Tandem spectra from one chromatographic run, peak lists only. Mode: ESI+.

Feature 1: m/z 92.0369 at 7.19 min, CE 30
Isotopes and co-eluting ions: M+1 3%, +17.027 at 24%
above 20% of base peak: 89.002,50.544

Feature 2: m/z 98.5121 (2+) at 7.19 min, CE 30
above 20% of base peak: 81.070,79.055,87.004
5-20%: 113.964,131.975,72.938,71.050,70.066,90.948,55.055,88.004,57.935,96.010,70.865,54.496,129.652
below 5%: 68.234

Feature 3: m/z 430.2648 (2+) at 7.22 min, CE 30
above 20% of base peak: 87.044,413.240,89.060,67.763
5-20%: 133.086,103.039,70.066,97.421,177.112,430.266
below 5%: 86.097,131.070,97.428

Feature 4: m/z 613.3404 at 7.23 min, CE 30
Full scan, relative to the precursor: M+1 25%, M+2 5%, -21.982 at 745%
above 20% of base peak: 613.341
below 5%: 86.097,70.066,72.081,525.054,116.070,131.898

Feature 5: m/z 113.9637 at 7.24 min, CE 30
above 20% of base peak: 67.765,97.423
5-20%: 95.778,111.847,74.200

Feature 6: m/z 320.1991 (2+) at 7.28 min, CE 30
above 20% of base peak: 89.060,133.086,103.039,87.044,303.173,177.112,68.867
5-20%: 320.196,199.126,184.102,59.050,221.139,155.099,131.070,80.055,73.029,195.113,235.118,175.096,97.423,116.071,180.102

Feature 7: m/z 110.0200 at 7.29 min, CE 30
above 20% of base peak: 67.782,97.426
5-20%: 50.230

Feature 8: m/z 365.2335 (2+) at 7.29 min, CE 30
above 20% of base peak: 87.044,89.060,133.086
5-20%: 347.713,177.113,73.029,131.070,86.097,199.125,102.068,296.184,173.128
below 5%: 59.050,207.113,228.645,120.081,88.048,84.081,175.097,90.063

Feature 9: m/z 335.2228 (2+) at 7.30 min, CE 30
above 20% of base peak: 89.060,133.086,177.113,318.196
5-20%: 73.029,120.081,80.055,221.138,102.068,318.698,68.491,124.081,199.125,87.044,194.081,205.098,415.253,459.278
below 5%: 134.089,97.423,84.081,371.229

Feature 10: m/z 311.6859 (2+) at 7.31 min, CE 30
above 20% of base peak: 89.060,133.086,103.039,87.044,73.029,177.112
5-20%: 131.070,59.050,68.535,162.089,109.057,191.092,283.176,97.424,129.054
below 5%: 235.117,206.115,155.099,110.072,147.066,124.081

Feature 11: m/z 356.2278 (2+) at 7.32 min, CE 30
above 20% of base peak: 87.044,73.029,89.060
5-20%: 133.086,283.175,339.201,101.060,311.170,177.112
below 5%: 59.050,103.039,68.295

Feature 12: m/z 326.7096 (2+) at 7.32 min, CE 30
above 20% of base peak: 89.060,98.984,133.086,177.112,174.992
5-20%: 73.029,80.055,102.067,87.044,251.001,221.138,58.042,155.099,101.060,59.050,199.125
below 5%: 124.080,90.063,318.196,107.070

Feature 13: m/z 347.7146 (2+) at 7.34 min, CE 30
above 20% of base peak: 87.044,89.060,133.086
5-20%: 177.112,149.060,73.029,80.055,331.118,221.139,131.070,103.039,313.107,59.050
below 5%: 102.068

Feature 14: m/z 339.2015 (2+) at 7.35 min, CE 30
above 20% of base peak: 87.044,89.060,133.086,73.029,101.060
5-20%: 59.050,214.107,196.097,102.068,80.055,131.071,126.091,212.127,303.158,84.081,86.096,124.081,177.113,83.086
below 5%: 88.048,70.066,283.173

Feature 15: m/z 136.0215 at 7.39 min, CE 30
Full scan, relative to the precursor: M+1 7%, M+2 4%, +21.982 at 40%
above 20% of base peak: 136.022,69.981,58.196

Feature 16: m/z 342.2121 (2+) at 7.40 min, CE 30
above 20% of base peak: 89.060,133.086,316.181,87.044,103.039,59.050
5-20%: 103.075,316.681,221.139,69.116,325.221,70.066,86.097,73.029,131.070,325.186,177.112,175.097,110.072,97.425,147.065,129.054

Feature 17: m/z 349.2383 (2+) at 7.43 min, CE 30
above 20% of base peak: 89.060,133.086,177.112
5-20%: 87.044,73.029,86.097,80.055,102.068,635.380,221.139,70.066,120.081,103.039,90.063
below 5%: 180.101,155.099,340.209,652.414,318.195

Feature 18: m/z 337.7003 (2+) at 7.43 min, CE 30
above 20% of base peak: 89.060,481.261,525.289,133.086,123.044,67.881,87.044,143.118,569.311,86.097
5-20%: 97.426,188.103,166.088,437.237,320.187,329.186,177.112,144.077,137.046,210.116,67.877,657.366

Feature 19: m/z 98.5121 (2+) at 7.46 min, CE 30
above 20% of base peak: 81.070,79.055,113.964,68.375,87.004
5-20%: 57.936,55.055,72.938,131.974,70.066,96.009,71.050,53.039
below 5%: 90.948,58.217,153.158,145.185,57.129

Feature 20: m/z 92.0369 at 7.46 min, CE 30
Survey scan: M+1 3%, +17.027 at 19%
above 20% of base peak: 68.426,89.002,52.019
5-20%: 89.668

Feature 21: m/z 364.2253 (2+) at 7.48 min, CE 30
above 20% of base peak: 89.060,87.044,133.086,103.039,67.797,97.422,338.194,177.113
5-20%: 347.201,59.050,73.029,243.152,67.801,131.070,103.075,180.102,97.429,221.139,84.081,86.097,570.293,70.066

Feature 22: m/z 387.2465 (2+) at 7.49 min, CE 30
above 20% of base peak: 87.044,89.060,133.086,369.729
5-20%: 177.112,131.070,80.055,59.050,73.029,221.139,228.644,113.060,102.068,199.126
below 5%: 90.063,88.048,243.151,86.097,250.658

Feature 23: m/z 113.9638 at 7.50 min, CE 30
above 20% of base peak: 97.425
5-20%: 88.380,69.766,91.533,86.058

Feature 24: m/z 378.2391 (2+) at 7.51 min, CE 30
above 20% of base peak: 86.097,213.160,185.165,89.060,72.081,87.044,133.086
5-20%: 120.081,68.245,378.238,103.039,166.086,180.102,177.112,247.144,70.066,73.029,84.081,97.423,102.068
below 5%: 219.150,126.091

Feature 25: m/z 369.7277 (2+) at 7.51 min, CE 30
above 20% of base peak: 87.044,89.060,73.029,133.086
5-20%: 177.112,59.050,101.060,131.070,199.125
below 5%: 155.099

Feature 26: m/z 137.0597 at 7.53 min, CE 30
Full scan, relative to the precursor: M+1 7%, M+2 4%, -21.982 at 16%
above 20% of base peak: 68.059,137.060,122.036
5-20%: 106.135

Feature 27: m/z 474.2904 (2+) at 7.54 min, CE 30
above 20% of base peak: 87.044,89.060,457.266,133.086
5-20%: 103.039,177.112
below 5%: 131.070

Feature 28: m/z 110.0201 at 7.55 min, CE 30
above 20% of base peak: 69.981,97.426,53.517,59.586,94.278

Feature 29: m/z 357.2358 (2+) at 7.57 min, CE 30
above 20% of base peak: 89.060,133.086,340.209,177.112
5-20%: 73.029,340.711,221.138,80.055,199.125,102.068,243.152,87.044,155.099,124.081,503.306
below 5%: 459.280,58.042

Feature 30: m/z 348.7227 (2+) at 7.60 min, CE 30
above 20% of base peak: 89.060,133.086,177.112
5-20%: 73.029,80.055,102.067,199.125,221.138,87.044,155.099,340.209,124.081
below 5%: 58.042

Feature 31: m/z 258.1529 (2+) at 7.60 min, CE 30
above 20% of base peak: 164.094,126.091,195.610
5-20%: 164.596,390.214,186.605,134.084,70.066,327.181
below 5%: 116.071,196.113,275.150

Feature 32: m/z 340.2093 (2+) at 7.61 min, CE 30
above 20% of base peak: 89.060,133.086,73.029
5-20%: 177.112,80.055,102.067,87.044,155.099,124.081,58.042
below 5%: 199.125

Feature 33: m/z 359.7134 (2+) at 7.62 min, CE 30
above 20% of base peak: 89.060,133.086,525.289,569.315,481.261
5-20%: 351.202,188.103,210.117,87.044,177.112,86.097,166.090,144.077,232.129,613.338,342.217,437.236,254.143,84.081,90.063,570.319,99.560

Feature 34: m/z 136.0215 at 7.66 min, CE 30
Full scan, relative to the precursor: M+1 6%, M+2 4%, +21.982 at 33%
above 20% of base peak: 68.117,97.425,136.022
5-20%: 63.922,66.319,116.820,62.793,56.440,82.496

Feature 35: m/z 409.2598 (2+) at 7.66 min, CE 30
above 20% of base peak: 87.044,89.060,133.086
5-20%: 391.742,177.113,73.029,131.070,221.139,102.068,392.243,80.055,250.657,228.645,199.125
below 5%: 113.060,103.039,88.048,229.652

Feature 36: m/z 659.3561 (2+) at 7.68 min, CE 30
above 20% of base peak: 229.155,659.359,1089.548,226.156,228.098,157.061
5-20%: 333.140,985.564,129.102,493.288,175.072,1090.548,97.428,147.077,120.081,246.109,757.414,97.421,183.076,700.440,159.077,472.290

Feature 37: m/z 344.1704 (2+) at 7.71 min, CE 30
above 20% of base peak: 67.800,97.424,87.044,133.086
5-20%: 103.039,84.081,89.060,86.097,126.092,70.065,326.143,52.146,177.113,327.099,78.322,250.477,309.120,291.803,236.179,202.852,86.653,69.098

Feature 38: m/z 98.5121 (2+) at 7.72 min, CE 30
above 20% of base peak: 81.070,79.054
5-20%: 87.004,70.066,113.964,72.938,88.004,131.974,55.055,57.935,71.050,53.039,97.010,137.278,98.512
below 5%: 89.464,167.660,72.955,59.984,54.971,61.464,74.921

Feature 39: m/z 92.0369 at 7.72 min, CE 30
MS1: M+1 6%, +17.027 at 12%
above 20% of base peak: 89.002,52.019,83.904,71.952

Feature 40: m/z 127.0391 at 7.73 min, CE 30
above 20% of base peak: 112.617,97.426,70.602,113.347,113.801,63.803

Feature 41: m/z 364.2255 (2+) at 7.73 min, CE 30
above 20% of base peak: 89.060,103.039,133.086,87.044,177.112,59.050,221.138,347.199,103.075,73.029
5-20%: 243.152,80.055,199.125,102.067,124.081,131.070,147.065,355.712,347.700,155.099
below 5%: 265.165,146.094

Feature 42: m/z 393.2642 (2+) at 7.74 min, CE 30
above 20% of base peak: 89.060,133.086,87.044,177.112
5-20%: 103.039,740.463,723.435,313.107,341.102,359.113,73.029,131.070,134.089,741.464,149.024
below 5%: 221.138,90.063,724.434,175.097,68.707,150.026,68.703

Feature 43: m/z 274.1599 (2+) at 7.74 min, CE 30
above 20% of base peak: 126.091,83.086,180.101,84.081,55.055,242.644,233.639,166.086
5-20%: 404.217,242.152,89.060,341.186,359.197,191.118,128.071,130.087,127.095,405.223,234.140,195.112,265.154,70.602

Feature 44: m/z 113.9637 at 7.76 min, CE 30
above 20% of base peak: 69.472,97.425,67.676,71.291

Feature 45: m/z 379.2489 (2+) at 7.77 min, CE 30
above 20% of base peak: 89.060,133.086,362.222,177.112
5-20%: 73.029,221.139,362.724,80.055,102.068,199.125,87.044,243.152,124.081,155.099,370.736
below 5%: 265.165,58.042

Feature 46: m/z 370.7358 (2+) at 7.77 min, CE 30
above 20% of base peak: 89.060,133.086,177.112
5-20%: 73.029,80.055,221.139,362.222,199.125,102.068,87.044,155.099,124.081
below 5%: 243.152,58.042

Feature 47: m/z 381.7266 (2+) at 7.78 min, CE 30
above 20% of base peak: 89.060,133.086,569.314,373.212,613.339,525.289
5-20%: 177.113,87.044,232.129,188.103,481.261,166.090,210.117,614.345,657.364,134.089,182.081,164.071,254.143,90.063,364.229,373.715

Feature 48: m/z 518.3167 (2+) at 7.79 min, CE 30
above 20% of base peak: 87.044,89.060,133.086,501.293,518.322
5-20%: 103.039,97.427,177.112,299.062,73.029,385.207,131.070
below 5%: 97.420

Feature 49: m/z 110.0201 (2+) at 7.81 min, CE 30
above 20% of base peak: 69.983,60.233,165.944,76.781,98.802,95.862,64.944,181.418,214.469,100.225,78.108,82.953,63.602,143.328,86.072,54.560

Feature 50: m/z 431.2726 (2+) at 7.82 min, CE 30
above 20% of base peak: 87.044,89.060,133.086
5-20%: 413.754,177.112,73.029,68.218,221.138,131.070,414.257,102.068,228.644,80.055,250.658
below 5%: 73.065,124.081

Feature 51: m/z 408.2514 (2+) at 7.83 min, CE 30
above 20% of base peak: 89.060,103.039,87.044,133.086
5-20%: 177.112,221.138,73.029,131.071,59.050,243.152,382.222,102.068,80.055,147.065,391.225,369.212,199.125,124.081,399.736,180.102,229.653
below 5%: 175.097

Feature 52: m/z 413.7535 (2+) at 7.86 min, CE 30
above 20% of base peak: 87.044,89.060,133.086
5-20%: 73.029,59.050,177.112,101.060,68.246,221.139,131.070,103.039
below 5%: 88.048,97.424,117.091,239.149

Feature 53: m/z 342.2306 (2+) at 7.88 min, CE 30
above 20% of base peak: 89.060,133.086,193.049,177.113,97.424,73.029,80.055,199.125,87.044,296.184,243.152,84.081
5-20%: 102.068,155.099,221.139,59.050,121.065,86.097,124.081,146.094,164.104,221.641

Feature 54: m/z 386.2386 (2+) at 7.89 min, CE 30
above 20% of base peak: 89.060,103.039,133.086,87.044,369.212,177.112
5-20%: 73.029,221.138,59.050,80.055,102.068,103.075,369.714,377.725,199.125,131.070,124.081,243.151,147.065,155.099,265.165
below 5%: 250.141

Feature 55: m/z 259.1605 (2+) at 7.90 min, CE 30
above 20% of base peak: 225.135,126.091,86.096,83.086,110.071,146.118,168.102,55.055,67.803
5-20%: 70.066,162.102,227.644,116.070,207.124,108.081,97.427,226.137,150.091,180.113,127.095,275.175
below 5%: 208.108

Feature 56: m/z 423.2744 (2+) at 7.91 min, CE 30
above 20% of base peak: 89.060,133.086,384.235,177.112,87.044
5-20%: 406.247,68.143,73.029,180.102,384.736,406.750,102.067,221.139,208.097,103.039,303.169,392.747,97.424,414.761,80.055,155.099,199.125

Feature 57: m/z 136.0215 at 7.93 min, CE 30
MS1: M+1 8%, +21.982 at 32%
above 20% of base peak: 68.193,97.424,136.022,122.881
5-20%: 103.885,106.661,56.255,80.127,50.846

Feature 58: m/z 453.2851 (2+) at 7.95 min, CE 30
above 20% of base peak: 87.044,89.060,133.086
5-20%: 435.767,177.112,68.204,131.070,73.029,80.055,436.268,102.068,97.425,243.152,250.657,113.060,228.645
below 5%: 88.048,221.138,206.631,175.097

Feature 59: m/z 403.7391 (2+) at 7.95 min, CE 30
above 20% of base peak: 89.060,133.086,395.227,613.341,569.315
5-20%: 657.368,177.112,210.116,87.044,188.104,232.129,525.290,395.729,144.077,166.090,386.241,254.142,99.560,90.063,481.261,614.342,283.174

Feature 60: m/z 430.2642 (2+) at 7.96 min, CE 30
above 20% of base peak: 89.060,133.086,87.044,103.039,73.029
5-20%: 177.112,97.426,413.282,103.075,221.139,239.149,117.091,131.070,422.255,382.219,80.055,421.752,265.165,86.097,297.190,102.068,229.652

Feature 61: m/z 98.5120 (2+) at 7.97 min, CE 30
above 20% of base peak: 81.070,79.055,68.173
5-20%: 87.004,113.964,55.055,57.935,70.066,53.039,88.004,72.937,71.050,131.974,57.034,90.948,116.995
below 5%: 115.965,75.966,173.536,81.034,163.560,92.990

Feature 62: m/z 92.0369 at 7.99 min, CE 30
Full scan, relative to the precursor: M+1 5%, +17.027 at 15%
above 20% of base peak: 52.019,89.002,80.908

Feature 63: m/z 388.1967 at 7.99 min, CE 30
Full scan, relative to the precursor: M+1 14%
above 20% of base peak: 96.056,86.097,70.066,89.060,193.050,133.086,120.081,83.086,230.173,87.044,237.076,116.071,286.912,197.169,184.154,338.812,110.071

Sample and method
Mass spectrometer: Thermo Scientific Q Exactive Plus
Accession: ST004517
